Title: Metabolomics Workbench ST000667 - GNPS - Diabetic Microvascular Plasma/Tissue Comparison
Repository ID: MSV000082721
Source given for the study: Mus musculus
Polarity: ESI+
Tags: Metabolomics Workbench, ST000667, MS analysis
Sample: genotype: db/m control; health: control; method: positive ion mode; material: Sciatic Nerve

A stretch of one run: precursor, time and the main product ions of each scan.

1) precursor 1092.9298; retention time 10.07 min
strong (>30%): 1074.9185
medium (5-30%): 1092.9303 630.6143 648.6251

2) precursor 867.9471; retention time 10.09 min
strong (>30%): 578.5233 580.5178 552.4956 579.5135 594.5200 853.7039
medium (5-30%): 523.4730 594.4323 522.4458 799.6589 611.3906 576.5041 523.4511 850.7278

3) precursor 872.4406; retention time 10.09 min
strong (>30%): 574.4868 576.5013 600.5018 573.4824 854.7225 598.4860 575.4962 599.4972
medium (5-30%): 572.4700 597.4827 855.7253 601.5068 571.4650 577.5059

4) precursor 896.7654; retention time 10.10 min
strong (>30%): 599.4957 879.7314 896.7578 597.4808 601.5100
medium (5-30%): 861.7238 263.2364 337.2724 261.2207 601.1019 893.8846 625.5132
weak (<5%): 573.4836 601.2931

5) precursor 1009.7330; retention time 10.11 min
strong (>30%): 195.0349 1009.7309
medium (5-30%): 927.7101 825.6840 116.9691 941.6506

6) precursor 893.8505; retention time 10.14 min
strong (>30%): 825.6945 893.8430 578.5125 827.6761 620.5364 858.7560 846.6563
medium (5-30%): 619.5170 876.7578 876.7177 828.6481 592.5083 521.4678 576.5078

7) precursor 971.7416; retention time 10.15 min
strong (>30%): 195.0358
medium (5-30%): 626.5205 625.5121
weak (<5%): 864.5516 650.5201 116.9687 954.7070 889.7087

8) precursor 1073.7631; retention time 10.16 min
strong (>30%): 195.0358 1073.7616
medium (5-30%): 116.9664
weak (<5%): 851.6917

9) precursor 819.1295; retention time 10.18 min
strong (>30%): 547.4680 551.4949 545.4554 549.4804 573.4827 575.5015
medium (5-30%): 521.4459 801.6834 519.4429 760.5873 523.4785 633.5731 519.4139 545.6727

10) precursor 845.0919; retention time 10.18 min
strong (>30%): 577.5159 573.4852 571.4656 523.4647
medium (5-30%): 547.4695 545.4519 827.7009 599.4984 575.5009 549.4795 551.5037 313.2719 233.1888
weak (<5%): 659.5945

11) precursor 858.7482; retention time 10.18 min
strong (>30%): 858.7457
medium (5-30%): 561.4810 601.5106 573.4802 575.4946 599.4964 841.7178 559.4644 587.4955 585.4821 563.4969
weak (<5%): 547.4644 549.4801 603.5298

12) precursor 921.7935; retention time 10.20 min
strong (>30%): 576.5026 575.4976 904.7336
medium (5-30%): 648.5045 624.5001 647.4952 623.4985 622.4790 600.5026 311.2342
weak (<5%): 313.2729 604.5341 293.2278

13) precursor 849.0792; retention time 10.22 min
strong (>30%): 575.4922 577.5055 576.5025 551.4907 574.4882 550.4877 549.4802 548.4731
medium (5-30%): 831.7283 603.5225 573.4846 602.5184 547.4697
weak (<5%): 846.0240

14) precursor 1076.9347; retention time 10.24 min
strong (>30%): 1058.9194 1076.9286
medium (5-30%): 632.6270 195.0347 264.2677 792.6608 427.3064
weak (<5%): 614.6183 650.6358

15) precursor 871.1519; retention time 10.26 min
strong (>30%): 551.4993 597.4808 573.4841 599.4963 575.4963
medium (5-30%): 853.7186 549.4834 313.2734 601.5220 571.4675 603.5249 523.4668
weak (<5%): 867.9601 285.2220

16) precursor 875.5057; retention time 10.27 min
strong (>30%): 577.5066 576.5023 575.4934 601.5071 600.5022 603.5211 602.5156 857.7422 574.4865
medium (5-30%): 578.5110 858.7441 599.4977 573.4822 604.5250

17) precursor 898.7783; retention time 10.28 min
strong (>30%): 601.5119 599.4971 881.7488 898.7744
medium (5-30%): 603.5253 863.7407 263.2366 603.1211 339.2887 337.2730 895.8889 265.2521
weak (<5%): 627.5292 602.5484

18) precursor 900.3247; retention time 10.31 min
strong (>30%): 602.5156 600.5015 601.5128 599.4981 882.7529
medium (5-30%): 604.5318 603.5267
weak (<5%): 864.7423

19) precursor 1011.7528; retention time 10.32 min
strong (>30%): 195.0355 1011.7417
medium (5-30%): 929.7521 116.9687 943.6775

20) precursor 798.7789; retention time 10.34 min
strong (>30%): 525.4761 524.4731 553.5074 552.5042 523.4697
medium (5-30%): 551.5007

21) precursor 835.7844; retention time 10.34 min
strong (>30%): 562.4880 576.5027 538.4886 561.4842 578.5201 564.5039 575.5001
medium (5-30%): 537.4832 550.4857 536.4724 577.5146 563.5007 549.4836 535.4703

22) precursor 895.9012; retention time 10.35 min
strong (>30%): 589.5173 601.5148 587.5033 827.6983
medium (5-30%): 599.5031 599.4829 851.7303 615.5239 551.4987 573.5106 577.5172 600.5026 265.2431 575.5010

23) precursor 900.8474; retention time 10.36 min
strong (>30%): 601.5107 603.5235 602.5193 883.7609 600.5040
medium (5-30%): 599.4991 605.5373 604.5342 627.5226 577.5073 626.5200 579.5212 865.7478 578.5192

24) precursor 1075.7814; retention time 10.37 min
strong (>30%): 195.0360 1075.7725
medium (5-30%): 903.7267 881.7317 848.7426
weak (<5%): 880.7311 853.7509 1057.9182 998.7921

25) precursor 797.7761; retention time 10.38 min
strong (>30%): 524.4720 552.5027 523.4679
medium (5-30%): 551.4993

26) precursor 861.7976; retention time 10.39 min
strong (>30%): 564.5052 576.5023 588.5023 562.4871 563.5019 602.5146 590.5170 561.4828 587.4971 575.5007
medium (5-30%): 844.7386 604.5385 578.5237 601.5172

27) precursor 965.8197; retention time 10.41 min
strong (>30%): 965.8203 880.7410
medium (5-30%): 948.7009 59.0656 883.7361 905.6949
weak (<5%): 853.7198

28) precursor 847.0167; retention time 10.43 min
strong (>30%): 575.5021 573.4815 549.4778 547.4731
medium (5-30%): 661.5955 601.5107 829.7194 551.4930
weak (<5%): 577.5048

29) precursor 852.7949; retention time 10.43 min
strong (>30%): 578.5098 579.5149 577.5053 552.4940 553.5040
medium (5-30%): 580.5234 554.5101 576.5033 551.4924 581.5240 550.4897 555.5112 835.7547 606.5384

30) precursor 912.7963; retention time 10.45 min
strong (>30%): 912.7903
medium (5-30%): 615.5298 599.4980 895.7678 613.5133 617.5452
weak (<5%): 601.5206 608.8528 609.8625 607.8442 603.5403 610.8661 577.5086 597.4818
